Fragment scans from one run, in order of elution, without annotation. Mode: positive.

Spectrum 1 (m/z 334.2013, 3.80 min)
strong (>30%): 334.2015
weak (<5%): 111.0439 239.0916 246.1485 253.1073 285.0954 299.1127 316.1190 316.1571 316.1913

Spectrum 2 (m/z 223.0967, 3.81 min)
strong (>30%): 111.0441 223.0962
medium (5-30%): 135.0805 151.0390 153.0911 163.0754 177.0909 191.0699 195.1013 205.0855

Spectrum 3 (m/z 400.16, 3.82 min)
strong (>30%): 319.1178 337.1290 347.1127 365.1236 383.1330 400.1600
medium (5-30%): 301.1072 301.1433 347.1503 365.1613

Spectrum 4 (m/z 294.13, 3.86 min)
strong (>30%): 262.1072 294.1334
medium (5-30%): 160.0756 174.0913 188.0705 189.0783 202.0862 230.0813 234.1121 276.1229

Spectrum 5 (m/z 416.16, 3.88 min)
strong (>30%): 317.1395 321.0981 335.1135 353.1246 363.1076 363.1456 381.1186 381.1573 399.1234 416.1577

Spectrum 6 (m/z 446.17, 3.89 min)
strong (>30%): 287.0910 301.1066 319.1175 333.0968 347.1122 351.1074 365.1234 379.1000 393.1140 411.1273

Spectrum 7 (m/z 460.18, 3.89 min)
strong (>30%): 301.1062 329.1020 347.1133 361.1284 365.1241 375.1060 379.1429 407.1357 425.1033 425.1514

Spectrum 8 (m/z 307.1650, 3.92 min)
strong (>30%): 248.1283 307.1661
medium (5-30%): 188.0708 220.0971 233.1292 247.1098 275.1042 275.1393 289.1174 289.1542

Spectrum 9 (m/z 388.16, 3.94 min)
strong (>30%): 206.0453 275.0918 293.1021 307.1177 325.1285 335.1126 335.1499 353.1235 371.1321 388.1639

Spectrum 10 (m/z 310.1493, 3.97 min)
strong (>30%): 139.0390
medium (5-30%): 151.0390 179.0341 183.0654 211.0604 243.0864 293.1496 310.1518
weak (<5%): 75.0443 127.0390

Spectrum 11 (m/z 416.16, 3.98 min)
strong (>30%): 289.1070 317.1386 321.0971 335.1123 353.1240 363.1071 363.1446 381.1180 381.1560 399.1230

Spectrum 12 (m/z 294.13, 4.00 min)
strong (>30%): 262.1072 294.1333
medium (5-30%): 188.0706 202.0859 230.0813 234.1123 276.1229
weak (<5%): 174.0907 216.1021 276.1593

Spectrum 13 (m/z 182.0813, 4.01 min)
strong (>30%): 140.0707 182.0813
medium (5-30%): 108.0444 112.0758 113.0598 122.0601 150.0550 154.0864
weak (<5%): 81.0337 125.0473

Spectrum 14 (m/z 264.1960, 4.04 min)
strong (>30%): 264.1958
medium (5-30%): 98.0965 107.0855 121.1012 124.1122 149.0962 232.1457
weak (<5%): 123.1169 167.1068 232.0606

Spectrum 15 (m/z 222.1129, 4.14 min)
strong (>30%): 194.1176 222.1128
medium (5-30%): 148.0393 176.1072 177.0911 190.1225 204.1017 204.1385 205.0861
weak (<5%): 178.1228

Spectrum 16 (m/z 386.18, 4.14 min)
strong (>30%): 287.1282 305.1022 305.1386 323.1128 333.0966 333.1338 351.1076 351.1449 369.1186 369.1556

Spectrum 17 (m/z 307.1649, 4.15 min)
strong (>30%): 289.1544 307.1653
medium (5-30%): 229.1346 261.1599 275.1390
weak (<5%): 247.1062 247.1467 257.1290 274.1321 275.1033

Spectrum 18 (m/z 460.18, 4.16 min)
strong (>30%): 301.1069 329.1024 347.1129 361.1282 365.1239 379.1413 393.1192 407.1321 411.1291 425.1468

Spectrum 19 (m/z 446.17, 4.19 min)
strong (>30%): 305.1016 333.0969 347.1125 351.1076 365.1232 379.0984 383.1326 393.1113 393.1638 411.1234

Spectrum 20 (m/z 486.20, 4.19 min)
strong (>30%): 355.1194 373.1309 387.1463 391.0945 405.1633 415.1411 433.1543 437.1531 451.1190 451.1712

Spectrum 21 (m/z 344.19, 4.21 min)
strong (>30%): 148.1122 344.1860
medium (5-30%): 196.1698 197.1732 312.1996
weak (<5%): 88.0395 291.1227 309.0965 309.1332 327.1440

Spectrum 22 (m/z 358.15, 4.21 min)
strong (>30%): 263.0916 277.1072 295.1177 305.1019 305.1381 323.1124 323.1495 341.1240
medium (5-30%): 217.0865 277.1434

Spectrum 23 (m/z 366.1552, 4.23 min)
strong (>30%): 274.1073 316.1180 334.1284 366.1548
medium (5-30%): 242.0811 284.0918 288.1227 302.1015 348.1454 349.1342

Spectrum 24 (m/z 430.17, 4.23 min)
strong (>30%): 289.1069 317.1021 331.1181 335.1128 349.1285 367.1393 377.1232 381.1187 395.1322 413.1448

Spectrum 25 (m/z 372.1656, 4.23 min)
strong (>30%): 266.1014 273.1122 277.1072 291.1229 309.1332 319.1174 337.1285 355.1398
medium (5-30%): 89.0599 231.1017

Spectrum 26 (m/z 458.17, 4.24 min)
strong (>30%): 345.1342 359.1498 363.1057 377.1232 377.1605 395.1324 405.1083 405.1645 423.1163 423.1667

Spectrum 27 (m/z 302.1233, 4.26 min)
strong (>30%): 98.0601 140.0707 166.0500
medium (5-30%): 75.0443 165.0548 197.0811 212.0916 226.0711 240.0866 270.0977

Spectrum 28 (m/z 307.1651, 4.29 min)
strong (>30%): 289.1545 307.1653
medium (5-30%): 85.0285 229.1353 275.1391
weak (<5%): 247.1457 257.1280 261.1591 275.1033 290.1384

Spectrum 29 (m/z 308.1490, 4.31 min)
strong (>30%): 290.1382 308.1489
medium (5-30%): 169.0497 216.1022 230.1178 245.0655 258.1122 262.1438 276.1223
weak (<5%): 141.0547

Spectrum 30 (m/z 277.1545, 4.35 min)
strong (>30%): 120.0809 130.0864 232.1334 277.1548
medium (5-30%): 147.1168 161.1326 189.1276 190.1227 204.1386 245.1288

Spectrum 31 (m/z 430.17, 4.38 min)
strong (>30%): 289.1071 303.1226 317.1022 335.1129 349.1286 363.1076 367.1391 377.1232 395.1316 413.1415

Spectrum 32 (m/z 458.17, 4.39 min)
strong (>30%): 271.0964 345.1345 363.1042 377.1197 391.0953 395.1299 405.1082 405.1622 423.1185 423.1685

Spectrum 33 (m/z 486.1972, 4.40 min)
strong (>30%): 127.0390 313.1071 373.1286 387.1439 405.1088 405.1551 419.1413 433.1526 447.3479 451.1685

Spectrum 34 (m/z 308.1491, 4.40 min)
strong (>30%): 290.1387 308.1492
medium (5-30%): 230.1179 258.1121 262.1438 276.1230
weak (<5%): 202.1228 244.0602 248.1276 276.0869

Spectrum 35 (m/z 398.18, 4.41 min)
strong (>30%): 317.1392 334.1292 335.1497 345.1336 348.1451 363.1069 363.1450 366.1134 381.1569 398.1792

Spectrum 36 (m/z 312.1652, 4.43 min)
strong (>30%): 117.0547
medium (5-30%): 89.0598 101.0598
weak (<5%): 103.0755 113.0598 161.0811 177.1123 198.1126 263.1490 294.2079

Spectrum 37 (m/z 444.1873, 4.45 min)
strong (>30%): 313.1070 331.1177 345.1336 349.1293 359.1133 363.1447 377.1251 391.1390 395.1383 409.1543

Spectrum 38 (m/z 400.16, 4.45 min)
strong (>30%): 305.1024 319.1177 319.1543 337.1286 347.1123 347.1497 351.1075 365.1235 365.1608 383.1297

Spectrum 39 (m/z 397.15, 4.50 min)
strong (>30%): 273.1124 301.1085 315.1231 319.1205 333.1365 347.1190 365.1310 379.1414 380.1308 397.1523

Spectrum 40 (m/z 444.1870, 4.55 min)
strong (>30%): 303.1225 331.1179 345.1337 349.1285 363.1442 377.1245 391.1389 395.1354 409.1528 427.1645

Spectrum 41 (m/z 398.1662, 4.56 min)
strong (>30%): 169.0497
medium (5-30%): 183.0654 209.0446 211.0601 239.0546 241.0704 271.0807 317.0872 331.1018 363.1446

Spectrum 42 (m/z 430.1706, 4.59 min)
strong (>30%): 289.1072 317.1022 335.1127 349.1284 363.1078 367.1396 377.1230 381.1157 395.1337 413.1414

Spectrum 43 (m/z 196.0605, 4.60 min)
strong (>30%): 140.0343 154.0500 182.0449 196.0605
weak (<5%): 106.0654 126.0550 136.0753 164.0702

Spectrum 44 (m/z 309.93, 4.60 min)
strong (>30%): 264.8681 309.9257
medium (5-30%): 232.0968 260.0919 278.1024 278.1385 292.1182
weak (<5%): 234.1124 250.1066 292.1542

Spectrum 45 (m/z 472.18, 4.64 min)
strong (>30%): 331.1173 359.1125 377.1209 391.1382 405.1151 409.1507 419.1271 437.1415 455.1518 455.3499

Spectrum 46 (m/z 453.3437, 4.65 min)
strong (>30%): 435.3333 453.3437
medium (5-30%): 100.1121 182.1540 209.1650 210.1490 226.1915 336.2281
weak (<5%): 139.0865 326.2801

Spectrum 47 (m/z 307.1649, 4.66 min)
strong (>30%): 219.1132 307.1651
medium (5-30%): 150.0914 174.0913 202.0865 202.1100 220.1206 262.1438 275.1391 290.1384

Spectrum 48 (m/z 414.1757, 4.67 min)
strong (>30%): 273.1123 301.1065 319.1172 333.1332 347.1128 351.1442 361.1277 365.1224 379.1388 397.1493

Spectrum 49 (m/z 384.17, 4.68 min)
strong (>30%): 211.0594 303.1219 321.1335 331.1171 331.1541 349.1282 349.1653 352.1396 367.1378 384.1665

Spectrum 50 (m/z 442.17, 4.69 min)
strong (>30%): 301.1072 347.1134 361.1282 375.1051 379.1381 389.1221 389.1608 393.1132 407.1275 425.1383

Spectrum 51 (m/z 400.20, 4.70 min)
strong (>30%): 259.0963 305.1016 319.1176 337.1283 347.1121 347.1496 351.1078 365.1230 365.1607 383.1292

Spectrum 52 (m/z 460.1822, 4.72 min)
strong (>30%): 273.1122 305.1020 319.1176 347.1129 365.1233 379.1407 393.1163 407.1277 411.1248 425.1422

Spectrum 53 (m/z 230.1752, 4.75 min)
strong (>30%): 130.1226 174.1124 230.1750
medium (5-30%): 112.1120
weak (<5%): 84.0808

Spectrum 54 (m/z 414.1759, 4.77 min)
strong (>30%): 273.1122 301.1071 319.1175 333.1333 347.1128 351.1443 361.1279 365.1245 379.1388 397.1503

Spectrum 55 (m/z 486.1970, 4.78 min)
strong (>30%): 313.1063 327.1227 373.1281 387.1459 391.1428 405.1615 419.1377 433.1501 437.1532 451.1614

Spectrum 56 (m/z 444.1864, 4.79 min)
strong (>30%): 303.1228 331.1178 345.1337 349.1281 363.1440 377.1234 391.1373 395.1357 409.1511 427.1625

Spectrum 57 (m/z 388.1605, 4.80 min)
strong (>30%): 275.0918 293.1020 307.1177 321.0968 325.1283 335.1492 339.1077 353.1231 353.1605 371.1317

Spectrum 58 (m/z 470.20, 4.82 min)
strong (>30%): 329.1385 357.1338 371.1498 375.1018 375.1472 389.1651 417.1594 421.1584 435.1222 435.1733

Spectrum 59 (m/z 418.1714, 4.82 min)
strong (>30%): 259.0966 277.1070 305.1018 323.1123 337.1275 351.1074 355.1390 365.1231 369.1174 383.1312

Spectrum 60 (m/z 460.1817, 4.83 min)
strong (>30%): 287.0913 319.1176 347.1127 361.1279 365.1230 379.1386 393.1149 407.1279 411.1253 425.1401

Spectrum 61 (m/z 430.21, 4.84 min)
strong (>30%): 317.1017 335.1122 349.1281 363.1070 367.1388 377.1220 377.1602 381.1140 395.1332 413.1395

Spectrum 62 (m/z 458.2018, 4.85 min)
strong (>30%): 317.1388 345.1337 359.1495 363.1471 377.1201 377.1635 395.1302 405.1583 423.1256 423.1761

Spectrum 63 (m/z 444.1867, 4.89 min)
strong (>30%): 303.1227 331.1176 345.1337 349.1281 363.1443 377.1235 391.1362 395.1350 409.1498 427.1627

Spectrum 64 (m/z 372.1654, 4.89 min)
strong (>30%): 231.1017 277.1073 291.1227 309.1333 319.1176 319.1542 323.1122 337.1281 337.1647 355.1385

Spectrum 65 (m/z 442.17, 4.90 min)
strong (>30%): 329.1386 347.1127 361.1279 379.1372 389.1218 389.1606 393.1147 407.1247 407.1718 425.1364

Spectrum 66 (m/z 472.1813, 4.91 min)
strong (>30%): 331.1169 345.1337 359.1124 377.1234 391.1370 405.1117 419.1225 419.1717 423.1226 437.1378

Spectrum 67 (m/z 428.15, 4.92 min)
strong (>30%): 287.1278 315.1227 333.1335 347.1491 361.1284 375.1440 379.1425 393.1159 393.1550 411.1727

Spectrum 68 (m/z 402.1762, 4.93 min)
strong (>30%): 261.1121 289.1068 303.1221 307.1173 321.1329 335.1125 339.1440 349.1277 353.1229 367.1389

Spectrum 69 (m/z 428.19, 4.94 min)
strong (>30%): 287.1277 315.1226 329.1384 333.1336 347.1493 361.1285 375.1439 393.1158 393.1552 411.1725

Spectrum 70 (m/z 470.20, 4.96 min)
strong (>30%): 357.1338 371.1491 375.1041 375.1476 389.1636 403.1429 417.1580 435.1240 435.1732 470.2066

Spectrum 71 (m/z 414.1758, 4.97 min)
strong (>30%): 301.1068 319.1177 333.1333 337.1288 347.1128 351.1444 361.1278 365.1238 379.1391 397.1479

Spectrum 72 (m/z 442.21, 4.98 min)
strong (>30%): 329.1018 329.1389 347.1131 361.1285 379.1369 389.1649 393.1149 407.1255 407.1729 425.1364

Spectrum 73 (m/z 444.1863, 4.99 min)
strong (>30%): 289.1068 303.1226 331.1173 349.1287 363.1443 377.1232 391.1356 395.1339 409.1494 427.1608

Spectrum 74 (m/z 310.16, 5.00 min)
strong (>30%): 218.1178 246.1125 278.1384 310.1644
medium (5-30%): 190.1227
weak (<5%): 250.1079 278.1047 292.1228 293.1388

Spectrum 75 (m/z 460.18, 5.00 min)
strong (>30%): 301.1074 319.1177 333.0961 347.1125 365.1233 379.1389 393.1141 407.1264 411.1245 425.1405

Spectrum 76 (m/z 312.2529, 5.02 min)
strong (>30%): 186.1489 276.2320 294.2423
medium (5-30%): 168.1383 312.2532
weak (<5%): 138.1277 142.1226 280.1177 294.1344 295.1172

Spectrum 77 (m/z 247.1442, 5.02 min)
strong (>30%): 202.1226 230.1178 247.1449
medium (5-30%): 174.0914 174.1277 188.1068 212.1071 215.1183
weak (<5%): 137.0597 173.0815

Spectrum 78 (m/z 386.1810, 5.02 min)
strong (>30%): 245.1174 273.1122 291.1224 305.1379 319.1176 323.1489 333.1332 337.1291 351.1441 369.1547

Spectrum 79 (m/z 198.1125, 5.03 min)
strong (>30%): 124.0757 198.1124
medium (5-30%): 138.0914 166.0863

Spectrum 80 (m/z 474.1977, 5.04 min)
strong (>30%): 301.1074 315.1228 333.1338 347.1129 361.1287 379.1400 389.1197 407.1361 421.1501 439.1628

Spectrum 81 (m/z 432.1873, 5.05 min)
strong (>30%): 277.1071 291.1222 305.1019 319.1174 337.1277 351.1444 365.1230 379.1388 383.1346 397.1499

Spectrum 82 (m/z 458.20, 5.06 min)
strong (>30%): 299.1271 345.1338 363.1445 373.1280 377.1221 377.1607 391.1434 405.1562 423.1246 423.1741

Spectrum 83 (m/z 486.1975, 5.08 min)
strong (>30%): 327.1224 359.1133 373.1277 391.1405 405.1559 419.1349 433.1442 437.1483 451.1601 469.1761

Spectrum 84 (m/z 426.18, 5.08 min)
strong (>30%): 331.1180 345.1335 359.1125 363.1447 373.1281 377.1221 391.1390 391.1774 394.1476 409.1467

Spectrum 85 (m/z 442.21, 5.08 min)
strong (>30%): 301.1071 329.1386 347.1123 361.1282 375.1070 379.1360 389.1603 407.1332 407.1721 425.1343

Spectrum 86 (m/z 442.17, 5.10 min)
strong (>30%): 329.1384 338.1604 347.1125 361.1278 379.1374 389.1629 393.1133 407.1328 407.1717 425.1358

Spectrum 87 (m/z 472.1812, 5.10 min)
strong (>30%): 317.1022 331.1176 359.1122 359.1500 377.1212 391.1366 409.1498 419.1807 423.1235 437.1350

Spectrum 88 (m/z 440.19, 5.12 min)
strong (>30%): 327.1229 345.1340 359.1495 377.1625 387.1423 391.1422 405.1569 408.1721 423.1703 440.1966

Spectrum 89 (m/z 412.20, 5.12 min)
strong (>30%): 313.1431 331.1543 349.1654 359.1492 377.1216 377.1602 380.1299 395.1324 395.1717 412.2021

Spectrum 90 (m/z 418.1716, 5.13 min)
strong (>30%): 263.0915 277.1071 305.1018 323.1123 337.1279 351.1074 365.1225 365.1600 369.1147 383.1307

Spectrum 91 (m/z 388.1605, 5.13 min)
strong (>30%): 247.0967 265.1069 275.0915 293.1017 307.1173 321.0968 353.1226
medium (5-30%): 221.1172 233.0807 325.1279

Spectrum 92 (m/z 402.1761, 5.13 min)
strong (>30%): 340.0369 385.0587
medium (5-30%): 289.1071 307.1173 321.1331 335.1123 339.1443 349.1277 353.1233 367.1387

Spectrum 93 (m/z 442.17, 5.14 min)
strong (>30%): 329.1385 347.1122 361.1277 361.1651 379.1361 389.1641 393.1110 407.1328 407.1715 425.1365

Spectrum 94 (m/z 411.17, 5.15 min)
strong (>30%): 269.1170 287.1278 315.1228 333.1358 361.1294 375.1425 379.1489 393.1579 394.1524 411.1670

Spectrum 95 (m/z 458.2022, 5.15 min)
strong (>30%): 327.1224 345.1337 349.1290 363.1448 373.1281 377.1640 391.1422 405.1550 409.1567 423.1731

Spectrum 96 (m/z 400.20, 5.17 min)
strong (>30%): 365.1597 383.0604
medium (5-30%): 305.1014 305.1382 333.1331 337.1276 338.0386 347.1492 365.1222 383.1333

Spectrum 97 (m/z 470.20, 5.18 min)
strong (>30%): 339.1230 357.1332 375.1459 389.1638 403.1420 407.1771 417.1558 421.1557 435.1700 453.1856

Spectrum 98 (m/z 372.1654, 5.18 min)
strong (>30%): 277.1071 291.1227 295.1171 305.1017 309.1331 319.1175 323.1127 337.1282 337.1646 355.1386

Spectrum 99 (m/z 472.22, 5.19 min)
strong (>30%): 345.1335 359.1122 359.1496 377.1196 391.1345 405.1123 409.1488 419.1776 423.1205 437.1331

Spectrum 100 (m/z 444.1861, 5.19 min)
strong (>30%): 303.1222 331.1172 349.1281 363.1440 377.1230 381.1570 391.1356 395.1329 409.1486 427.1599

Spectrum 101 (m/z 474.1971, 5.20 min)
strong (>30%): 301.1067 329.1017 333.1330 347.1128 361.1282 379.1400 393.1598 407.1355 421.1464 439.1626

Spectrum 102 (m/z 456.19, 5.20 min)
strong (>30%): 315.1221 343.1177 361.1284 375.1432 389.1215 393.1549 403.1338 407.1315 421.1461 439.1602

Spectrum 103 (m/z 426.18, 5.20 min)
strong (>30%): 313.1069 331.1177 345.1338 363.1446 373.1275 377.1211 391.1391 391.1772 394.1501 409.1454

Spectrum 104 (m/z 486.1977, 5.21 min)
strong (>30%): 285.1115 313.1068 327.1227 345.1337 373.1281 391.1401 419.1319 433.1463 437.1446 451.1590

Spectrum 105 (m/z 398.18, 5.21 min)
strong (>30%): 257.1179 285.1128 303.1229 317.1389 331.1181 335.1495 345.1335 349.1279 363.1449 381.1559

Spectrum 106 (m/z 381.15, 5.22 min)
strong (>30%): 215.1071 229.1221 243.1017 257.1170 285.1124 303.1245 317.1396 331.1222 349.1371 363.1464

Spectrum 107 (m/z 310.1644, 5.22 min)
strong (>30%): 218.1177 246.1124 278.1382 310.1640
medium (5-30%): 190.1225 236.1280 264.1231 278.1036 292.1182 293.1384

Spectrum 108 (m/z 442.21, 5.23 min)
strong (>30%): 329.1385 347.1124 361.1275 361.1656 375.1068 379.1366 389.1603 407.1325 407.1711 425.1346

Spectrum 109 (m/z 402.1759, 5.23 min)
strong (>30%): 247.0964 289.1076 307.1178 321.1343 335.1133 339.1448 349.1287 353.1242 367.1394 385.1481

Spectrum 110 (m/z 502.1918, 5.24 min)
strong (>30%): 329.1020 343.1171 357.1331 361.1280 389.1193 407.1307 417.1080 435.1195 453.1339 467.1479

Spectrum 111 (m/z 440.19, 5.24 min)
strong (>30%): 299.1273 327.1227 345.1338 359.1493 373.1277 377.1628 387.1414 391.1415 405.1541 423.1685

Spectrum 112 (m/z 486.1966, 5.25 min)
strong (>30%): 313.1068 345.1335 373.1278 391.1400 405.1558 409.1526 419.1308 433.1414 437.1453 451.1616

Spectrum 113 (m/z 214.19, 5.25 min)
strong (>30%): 186.0913 214.1912
medium (5-30%): 141.0004 154.1591 185.0833 196.1808
weak (<5%): 85.0761 157.0882 158.0271 158.0962

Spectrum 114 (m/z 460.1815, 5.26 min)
strong (>30%): 305.1018 319.1175 333.0968 347.1124 347.1497 365.1229 379.1400 393.1131 411.1239 425.1349

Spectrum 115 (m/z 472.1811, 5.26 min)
strong (>30%): 331.1176 341.1390 345.1337 359.1122 359.1495 377.1207 391.1352 405.1104 419.1788 437.1343

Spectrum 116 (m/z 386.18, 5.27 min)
strong (>30%): 245.1168 273.1134 291.1240 305.1395 319.1194 323.1507 333.1345 337.1300 351.1459 369.1564

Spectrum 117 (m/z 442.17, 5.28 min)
strong (>30%): 347.1125 361.1279 361.1657 375.1453 379.1371 389.1636 393.1125 407.1329 407.1712 425.1349

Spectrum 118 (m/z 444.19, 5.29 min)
strong (>30%): 285.1122 303.1224 331.1172 349.1283 363.1441 377.1234 381.1563 391.1346 395.1327 409.1484

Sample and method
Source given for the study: environmental samples
Instrument: Q Exactive
Setting: coral reef, Moorea
Material: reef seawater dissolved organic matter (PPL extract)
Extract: solid-phase extraction (PPL)
Title: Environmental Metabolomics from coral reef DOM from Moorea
